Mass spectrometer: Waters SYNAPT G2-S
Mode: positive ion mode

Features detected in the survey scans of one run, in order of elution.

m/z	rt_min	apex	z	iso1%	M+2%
175.111	2.61	7.6e2	-	-	-
263.089	2.67	2.5e3	-	-	-
309.130	2.67	2.5e3	-	-	-
242.080	2.67	2.5e3	-	-	-
371.130	2.67	2.1e3	-	-	-
433.108	2.67	2.0e3	-	-	-
445.165	2.67	2.0e3	-	-	-
295.151	2.67	2.0e3	-	-	-
306.096	2.67	1.9e3	-	-	-
299.144	2.67	1.7e3	-	-	-
237.110	2.67	1.5e3	-	-	-
280.115	2.67	1.2e3	-	-	-
195.100	2.67	1.1e3	-	-	-
337.161	2.67	1.0e3	-	-	-
175.075	2.75	2.4e3	-	-	-
121.065	2.75	2.3e3	-	-	-
479.151	2.75	2.2e3	-	-	-
423.164	2.75	1.5e3	-	-	-
145.064	2.75	1.4e3	-	-	-
257.080	2.75	1.2e3	-	-	-
173.096	2.75	1.1e3	-	-	-
148.040	2.81	9.4e2	-	-	-
384.134	2.89	2.1e3	-	-	-
207.981	2.89	1.7e3	-	-	-
189.127	2.89	6.5e2	-	-	-
427.193	2.95	2.3e3	-	-	-
451.159	2.95	1.6e3	-	-	-
303.083	2.95	1.4e3	-	-	-
133.101	2.95	1.3e3	-	-	-
234.112	2.95	9.8e2	-	-	-
134.060	2.95	8.5e2	-	-	-
235.096	3.01	2.3e3	-	-	-
161.096	3.01	1.4e3	-	-	-
419.128	3.01	1.1e3	-	-	-
239.125	3.01	8.5e2	-	-	-
151.112	3.01	6.4e2	-	-	-
229.119	3.09	2.4e3	-	-	-
169.120	3.09	2.3e3	-	-	-
421.146	3.09	1.9e3	-	-	-
467.152	3.09	1.7e3	-	-	-
169.085	3.09	1.7e3	-	-	-
201.125	3.09	1.5e3	-	-	-
339.140	3.09	9.1e2	-	-	-
116.071	3.09	8.9e2	-	-	-
449.104	3.09	7.6e2	-	-	-
491.152	3.09	6.7e2	-	-	-
147.081	3.09	6.5e2	-	-	-
205.049	3.09	5.6e2	-	-	-
244.096	3.15	1.8e3	-	-	-
227.070	3.15	7.5e2	-	-	-
374.252	3.23	1.5e3	-	-	-
429.172	3.23	1.4e3	-	-	-
143.085	3.23	6.3e2	-	-	-
265.142	3.23	5.4e2	-	-	-
190.087	3.23	4.9e2	-	-	-
261.112	3.28	7.4e2	-	-	-
287.146	3.36	2.0e3	-	-	-
273.166	3.36	1.6e3	-	-	-
291.120	3.36	1.3e3	-	-	-
319.116	3.36	1.2e3	-	-	-
229.141	3.36	1.2e3	-	-	-
277.069	3.36	1.1e3	-	-	-
279.157	3.36	1.1e3	-	-	-
352.210	3.36	1.1e3	-	-	-
297.166	3.36	8.0e2	-	-	-
475.119	3.36	6.7e2	-	-	-
221.154	3.36	4.9e2	-	-	-
277.105	3.42	2.4e3	-	-	-
247.098	3.42	2.0e3	-	-	-
207.111	3.42	7.3e2	-	-	-
493.167	3.42	4.5e2	-	-	-
269.135	3.48	2.1e3	-	-	-
225.043	3.48	1.9e3	-	-	-
447.194	3.48	1.9e3	-	-	-
153.068	3.48	8.2e2	-	-	-
177.030	3.48	7.2e2	-	-	-
184.886	3.48	4.0e2	-	-	-
321.095	3.56	1.4e3	-	-	-
145.102	3.56	1.4e3	-	-	-
225.124	3.56	1.2e3	-	-	-
163.112	3.56	9.1e2	-	-	-
110.976	3.56	5.1e2	-	-	-
401.137	3.62	1.2e3	-	-	-
285.075	3.62	5.1e2	-	-	-
189.091	3.70	2.3e3	-	-	-
203.107	3.70	2.0e3	-	-	-
191.940	3.70	1.8e3	-	-	-
417.113	3.70	1.4e3	-	-	-
329.099	3.70	1.4e3	-	-	-
401.142	3.70	1.4e3	-	-	-
291.131	3.70	1.4e3	-	-	-
261.109	3.70	7.4e2	-	-	-
115.039	3.70	5.4e2	-	-	-
325.055	3.70	5.1e2	-	-	-
305.099	3.76	2.4e3	-	-	-
354.226	3.76	1.7e3	-	-	-
279.120	3.76	1.2e3	-	-	-
269.136	3.83	2.4e3	-	-	-
367.100	3.83	1.0e3	-	-	-
455.188	3.83	9.4e2	-	-	-
152.062	3.83	6.4e2	-	-	-
173.132	3.83	3.5e2	-	-	-
273.075	3.89	2.0e3	-	-	-
199.180	3.89	1.1e3	-	-	-
407.164	3.89	9.6e2	-	-	-
419.097	3.89	6.8e2	-	-	-
389.122	3.89	3.4e2	-	-	-
423.125	3.95	1.9e3	-	-	-
303.074	3.95	7.5e2	-	-	-
263.127	3.95	4.5e2	-	-	-
461.105	4.03	2.2e3	-	-	-
233.013	4.03	9.9e2	-	-	-
111.968	4.03	4.5e2	-	-	-
451.191	4.09	2.3e3	-	-	-
333.130	4.09	1.7e3	-	-	-
471.181	4.09	1.4e3	-	-	-
261.114	4.09	1.2e3	-	-	-
135.080	4.17	2.0e3	-	-	-
457.203	4.17	1.4e3	-	-	-
523.249	4.17	1.1e3	-	-	-
193.132	4.17	8.1e2	-	-	-
531.143	4.17	6.9e2	-	-	-
159.080	4.17	4.5e2	-	-	-
149.096	4.23	1.8e3	-	-	-
413.140	4.23	1.7e3	-	-	-
125.986	4.23	1.2e3	-	-	-
151.112	4.23	6.3e2	-	-	-
131.951	4.23	6.3e2	-	-	-
209.115	4.31	2.0e3	-	-	-
450.175	4.31	1.9e3	-	-	-
342.087	4.31	1.9e3	-	-	-
159.117	4.31	1.1e3	-	-	-
317.134	4.31	8.7e2	-	-	-
414.269	4.31	7.6e2	-	-	-
232.996	4.31	6.4e2	-	-	-
231.137	4.31	6.1e2	-	-	-
249.147	4.31	6.0e2	-	-	-
205.123	4.31	5.1e2	-	-	-
274.141	4.31	4.1e2	-	-	-
489.135	4.31	3.1e2	-	-	-
354.227	4.36	2.5e3	-	-	-
469.203	4.36	1.9e3	-	-	-
124.007	4.36	1.5e3	-	-	-
435.126	4.36	8.5e2	-	-	-
289.105	4.36	8.4e2	-	-	-
391.137	4.36	7.0e2	-	-	-
239.087	4.36	7.0e2	-	-	-
259.094	4.36	5.1e2	-	-	-
141.067	4.36	4.4e2	-	-	-
153.055	4.36	3.0e2	-	-	-
409.182	4.42	2.4e3	-	-	-
387.162	4.42	1.7e3	-	-	-
191.071	4.42	1.6e3	-	-	-
115.964	4.42	1.2e3	-	-	-
141.959	4.42	9.1e2	-	-	-
275.091	4.42	8.6e2	-	-	-
138.990	4.42	5.0e2	-	-	-
275.126	4.50	2.0e3	-	-	-
301.162	4.50	1.8e3	-	-	-
233.152	4.50	1.5e3	-	-	-
117.935	4.50	9.7e2	-	-	-
203.070	4.50	9.2e2	-	-	-
177.056	4.50	6.1e2	-	-	-
189.127	4.50	5.8e2	-	-	-
291.115	4.50	4.0e2	-	-	-
236.168	4.50	3.3e2	-	-	-
140.068	4.56	2.2e3	-	-	-
356.242	4.56	2.0e3	-	-	-
239.139	4.56	1.3e3	-	-	-
211.132	4.56	8.7e2	-	-	-
147.117	4.56	8.5e2	-	-	-
177.957	4.56	3.9e2	-	-	-
307.115	4.56	3.4e2	-	-	-
313.105	4.56	2.6e2	-	-	-
227.125	4.64	2.0e3	-	-	-
293.135	4.64	1.7e3	-	-	-
235.132	4.64	1.6e3	-	-	-
273.110	4.64	1.2e3	-	-	-
181.085	4.64	6.3e2	-	-	-
102.013	4.64	3.1e2	-	-	-
141.071	4.70	1.4e3	-	-	-
157.101	4.70	1.2e3	-	-	-
405.116	4.70	8.6e2	-	-	-
155.085	4.70	7.3e2	-	-	-
308.153	4.70	5.9e2	-	-	-
152.061	4.70	5.7e2	-	-	-
101.940	4.70	3.5e2	-	-	-
197.118	4.70	3.4e2	-	-	-
435.158	4.70	2.7e2	-	-	-
245.894	4.78	1.8e3	1	19	-
167.917	4.78	1.6e3	-	-	-
486.231	4.78	1.3e3	1	24	-
247.098	4.78	1.1e3	-	-	-
279.120	4.78	1.0e3	-	-	-
227.883	4.78	6.0e2	-	-	-
214.918	4.78	5.7e2	-	-	-
457.203	4.83	2.4e3	-	-	-
218.928	4.83	1.5e3	-	-	-
281.171	4.83	7.9e2	-	-	-
151.111	4.83	4.9e2	-	-	-
